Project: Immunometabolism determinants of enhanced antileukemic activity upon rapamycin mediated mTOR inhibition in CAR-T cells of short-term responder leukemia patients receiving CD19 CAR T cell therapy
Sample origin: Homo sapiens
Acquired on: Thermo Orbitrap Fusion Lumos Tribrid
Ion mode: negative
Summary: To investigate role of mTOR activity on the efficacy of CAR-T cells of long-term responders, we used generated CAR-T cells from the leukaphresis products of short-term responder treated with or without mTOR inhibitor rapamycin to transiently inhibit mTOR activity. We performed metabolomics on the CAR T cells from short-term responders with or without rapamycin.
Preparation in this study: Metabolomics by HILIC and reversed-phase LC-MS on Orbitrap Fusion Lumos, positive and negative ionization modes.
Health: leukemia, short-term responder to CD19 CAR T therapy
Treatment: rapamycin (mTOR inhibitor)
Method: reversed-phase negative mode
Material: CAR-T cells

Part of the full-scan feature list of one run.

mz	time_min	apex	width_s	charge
190.9937	17.13	9.0e4	19	-
617.0255	17.13	7.9e4	4	-
316.9481	17.14	1.5e5	25	-
565.0491	17.14	1.3e5	16	-
526.9968	17.14	8.9e4	6	-
353.0236	17.14	8.5e4	6	-
142.9926	17.14	7.5e4	3	-
200.9980	17.14	7.5e4	6	-
171.0663	17.15	1.4e5	49	-
194.9058	17.16	1.5e5	29	-
301.1294	17.16	9.1e4	18	-
294.9828	17.16	7.3e4	5	-
248.0800	17.17	2.1e5	34	-
435.9580	17.17	1.1e5	9	-
465.2344	17.17	9.7e4	9	-
271.0009	17.17	9.2e4	22	-
288.9918	17.17	8.8e4	11	-
204.9893	17.17	8.7e4	6	-
229.0095	17.17	8.5e4	5	-
484.9871	17.17	7.8e4	10	-
328.9854	17.17	7.7e4	10	-
187.9418	17.18	2.9e5	38	-
118.9269	17.18	1.8e5	34	-
231.0874	17.18	1.3e5	38	-
609.0385	17.18	8.8e4	4	-
364.9854	17.18	8.3e4	10	-
344.9796	17.18	8.3e4	14	-
309.1740	17.18	1.2e5	28	-
505.2656	17.18	9.5e4	7	-
223.0199	17.18	8.2e4	4	-
524.9999	17.18	7.7e4	9	-
256.9853	17.18	7.2e4	6	-
241.0720	17.19	1.1e5	23	-
543.0285	17.19	8.7e4	6	-
180.9894	17.19	8.2e4	39	-
599.0356	17.19	7.7e4	4	-
132.8678	17.20	3.9e5	56	-
417.2130	17.21	7.7e4	6	-
589.0319	17.21	7.4e4	6	-
505.0320	17.22	8.2e4	5	-
501.0185	17.23	7.5e4	20	-
238.9948	17.23	7.2e4	9	-
540.3310	17.25	9.0e4	10	-
326.1878	17.26	1.6e5	39	-
448.9870	17.29	7.5e4	24	-
627.0290	17.30	7.6e4	19	-
162.9988	17.31	7.2e4	42	-
342.9831	17.33	9.4e4	27	-
142.9926	17.34	7.6e4	45	-
204.9565	17.36	1.1e5	28	-
516.9933	17.36	7.4e4	11	-
213.8798	17.38	7.3e4	11	-
394.8908	17.43	1.2e5	29	-
230.9559	17.44	3.2e5	31	-
325.8623	17.44	1.1e5	34	-
169.8341	17.44	8.8e4	30	-
134.8653	17.46	2.8e5	56	-
279.1269	17.46	7.9e4	17	-
326.9034	17.48	1.4e5	37	-
154.9742	17.49	2.7e5	33	-
256.9551	17.49	2.2e5	35	-
258.9157	17.49	1.9e5	36	-
315.8334	17.49	8.2e4	33	-
279.8565	17.49	7.2e4	34	-
320.8866	17.50	1.3e5	33	-
167.8367	17.51	7.3e4	29	-
170.8333	17.52	3.0e5	25	-
172.8306	17.53	2.1e5	24	-
335.8910	17.53	1.3e5	31	-
375.8777	17.53	8.3e4	31	-
187.9288	17.55	1.1e5	34	-
174.8286	17.55	7.7e4	22	-
168.8363	17.56	2.0e5	27	-
353.8960	17.58	7.3e4	31	-
309.8567	17.62	1.2e5	30	-
371.9008	17.64	1.4e5	32	-
277.1443	17.65	7.4e4	21	-
257.9135	17.66	2.1e5	31	-
424.8183	17.67	1.1e5	24	-
128.8781	17.67	9.1e4	26	-
443.8311	17.67	7.2e4	23	-
231.8712	17.67	1.4e5	30	-
277.8765	17.67	1.0e5	29	-
336.8587	17.67	8.9e4	29	-
375.8434	17.71	1.3e5	26	-
172.8679	17.71	1.3e5	26	-
356.8306	17.71	1.2e5	25	-
275.8795	17.73	2.4e5	30	-
170.8709	17.73	2.0e5	26	-
118.9267	17.73	9.5e4	2	-
424.1145	17.73	1.4e5	21	-
126.8810	17.74	1.4e5	28	-
488.8284	17.75	9.2e4	26	-
127.0012	17.76	1.4e5	48	-
229.8743	17.79	4.0e5	29	-
219.8454	17.80	6.9e5	33	-
221.8425	17.80	4.6e5	23	-
219.8626	17.80	2.7e5	55	-
420.8414	17.80	2.4e5	24	-
191.8665	17.80	7.9e4	26	-
141.8681	17.80	7.4e4	12	-
162.8391	17.81	5.2e5	21	-
267.8478	17.81	3.2e5	25	-
414.0856	17.81	2.8e5	18	1
164.8362	17.81	1.8e5	19	-
189.8698	17.81	1.3e5	45	-
227.9049	17.81	7.5e4	12	-
498.7841	17.81	7.4e4	22	-
129.0193	17.82	1.0e5	17	-
118.9267	17.82	9.6e4	2	-
129.8673	17.82	8.7e4	36	-
265.8509	17.83	4.8e5	30	-
189.8581	17.83	4.2e5	13	-
197.8898	17.83	2.2e5	18	-
223.8395	17.83	8.0e4	26	-
187.8611	17.84	6.4e5	12	-
129.9758	17.84	2.1e5	47	-
213.8731	17.84	1.4e5	60	-
297.8273	17.84	1.1e5	58	-
159.8787	17.84	1.1e5	11	-
187.8737	17.85	9.8e4	73	-
122.8942	17.86	2.0e5	27	-
216.8771	17.86	1.6e5	5	-
186.8977	17.86	8.1e4	8	-
214.8800	17.87	5.5e5	8	-
163.9288	17.87	8.7e4	16	-
241.8990	17.88	4.3e5	5	-
197.8522	17.88	1.3e5	15	-
195.8552	17.88	1.0e5	13	-
207.9186	17.89	2.8e5	15	-
191.9464	17.89	1.8e5	20	-
224.9088	17.89	1.8e5	7	-
369.8439	17.89	1.2e5	9	-
256.8932	17.89	1.1e5	10	-
324.8462	17.89	1.1e5	10	-
240.9024	17.89	1.0e5	6	-
320.9038	17.89	7.4e4	8	-
242.8874	17.90	5.3e5	9	-
245.8948	17.90	4.8e5	5	-
232.8588	17.90	4.4e5	9	-
259.8775	17.90	3.3e5	5	-
234.8558	17.90	3.2e5	8	-
269.9063	17.90	2.5e5	4	-
244.8845	17.90	1.8e5	8	-
224.9214	17.90	1.2e5	10	-
226.9093	17.90	1.1e5	8	-
261.8745	17.90	1.1e5	5	-
286.8966	17.90	8.7e4	4	-
276.8676	17.90	7.9e4	4	-
116.9216	17.90	7.9e4	20	-
212.9108	17.91	1.4e5	5	-
174.9264	17.91	9.5e4	16	-
246.8642	17.92	8.0e4	16	-
130.9365	17.92	7.4e4	6	-
145.9238	17.93	1.2e5	15	-
159.0075	17.93	8.5e4	62	-
163.8975	17.94	6.2e5	13	-
119.9075	17.94	5.3e5	13	-
165.8945	17.94	2.1e5	12	-
121.9046	17.94	1.9e5	12	-
157.8631	17.95	5.4e5	28	-
127.8703	17.95	4.8e5	45	-
161.8500	17.95	3.7e5	10	-
163.8470	17.95	3.5e5	9	-
159.8602	17.95	3.3e5	34	-
140.9863	17.95	1.7e5	15	-
290.8539	17.95	1.2e5	11	-
165.8440	17.95	1.1e5	8	-
162.8392	17.96	5.8e5	6	-
193.8158	17.96	4.6e5	5	-
203.8444	17.96	2.5e5	9	-
155.8658	17.96	2.2e5	8	-
406.0538	17.96	2.2e5	15	-
211.8308	17.96	1.4e5	9	-
390.8705	17.96	1.0e5	2	-
185.0126	17.96	9.9e4	15	-
259.8559	17.96	8.6e4	12	-
203.7991	17.96	8.4e4	5	-
408.0510	17.96	7.2e4	11	-
160.8422	17.97	6.2e5	6	-
153.8687	17.97	3.6e5	9	-
259.8161	17.97	3.3e5	6	-
243.7905	17.97	2.9e5	5	-
277.7702	17.97	2.9e5	4	1
179.8411	17.97	2.4e5	6	-
251.8223	17.97	2.4e5	6	-
174.8873	17.97	2.0e5	5	-
181.8378	17.97	1.9e5	5	-
164.8362	17.97	1.9e5	6	-
196.8115	17.97	1.7e5	5	-
177.8449	17.97	1.3e5	7	-
214.8593	17.97	1.2e5	6	-
316.7790	17.97	9.8e4	6	-
281.7642	17.97	9.4e4	4	-
246.8864	17.97	9.0e4	11	-
218.8527	17.97	8.7e4	5	-
319.8098	17.97	7.2e4	10	-
118.9268	17.98	5.9e5	8	-
241.7935	17.98	4.1e5	5	-
297.7335	17.98	3.7e5	5	1
